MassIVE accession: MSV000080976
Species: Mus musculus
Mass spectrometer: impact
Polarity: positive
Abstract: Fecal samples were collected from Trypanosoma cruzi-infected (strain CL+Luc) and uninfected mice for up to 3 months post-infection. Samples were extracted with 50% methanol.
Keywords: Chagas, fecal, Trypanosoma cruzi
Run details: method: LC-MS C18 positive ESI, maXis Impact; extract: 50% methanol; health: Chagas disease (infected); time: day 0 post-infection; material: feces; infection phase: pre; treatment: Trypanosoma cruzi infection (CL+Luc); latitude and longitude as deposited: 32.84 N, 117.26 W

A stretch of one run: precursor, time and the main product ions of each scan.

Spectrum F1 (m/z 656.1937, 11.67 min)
117.096[53]
373.240[63]
395.255[51]
409.270[60]
438.293[52]
460.304[45]
467.313[58]
554.373[44]
569.379[60]
656.192[999]

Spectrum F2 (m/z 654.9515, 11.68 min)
117.096[756]
409.271[663]
419.265[783]
438.290[999]
447.298[660]
467.312[771]
525.343[607]
652.203[669]
652.688[743]
652.935[700]

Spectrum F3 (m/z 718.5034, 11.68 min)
117.097[776]
409.271[685]
438.294[723]
447.295[999]
467.310[862]
496.329[674]
505.336[970]
563.376[653]
621.421[704]
679.463[726]

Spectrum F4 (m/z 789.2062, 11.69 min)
117.097[46]
446.286[41]
504.333[40]
504.829[40]
525.351[42]
533.351[48]
740.173[40]
740.508[40]
786.022[45]
789.209[999]

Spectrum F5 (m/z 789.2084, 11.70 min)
117.097[36]
157.128[35]
417.268[44]
438.292[38]
446.289[39]
475.308[49]
504.329[50]
533.352[37]
740.517[43]
789.211[999]

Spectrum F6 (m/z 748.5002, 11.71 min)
725.500[949]
725.834[999]
726.169[631]
726.506[322]
726.839[157]
727.171[52]
744.502[54]
744.838[195]
745.175[142]
745.513[97]

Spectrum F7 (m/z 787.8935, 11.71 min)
115.081[847]
117.097[850]
157.129[959]
233.181[630]
438.294[670]
446.288[762]
475.309[713]
525.355[707]
784.535[720]
785.522[999]

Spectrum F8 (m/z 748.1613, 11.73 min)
725.500[701]
725.835[999]
726.170[631]
726.505[426]
726.840[163]
744.504[294]
744.835[252]
745.171[236]
745.511[136]
745.844[73]

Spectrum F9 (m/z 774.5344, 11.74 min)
117.097[47]
424.278[53]
438.292[49]
453.298[53]
482.321[46]
511.337[47]
725.500[131]
725.836[153]
726.165[81]
774.533[999]

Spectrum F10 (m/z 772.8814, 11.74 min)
117.098[758]
226.957[803]
409.271[536]
424.275[696]
563.379[473]
725.497[999]
725.833[876]
726.170[639]
737.505[463]
770.195[463]

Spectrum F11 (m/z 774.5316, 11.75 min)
226.956[35]
424.273[35]
453.296[47]
467.311[39]
540.355[40]
679.456[39]
725.501[82]
725.835[120]
726.166[61]
774.534[999]

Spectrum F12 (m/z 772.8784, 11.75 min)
117.097[532]
226.957[597]
424.277[574]
453.294[501]
482.316[478]
679.459[426]
725.500[699]
725.833[999]
726.168[706]
737.501[423]
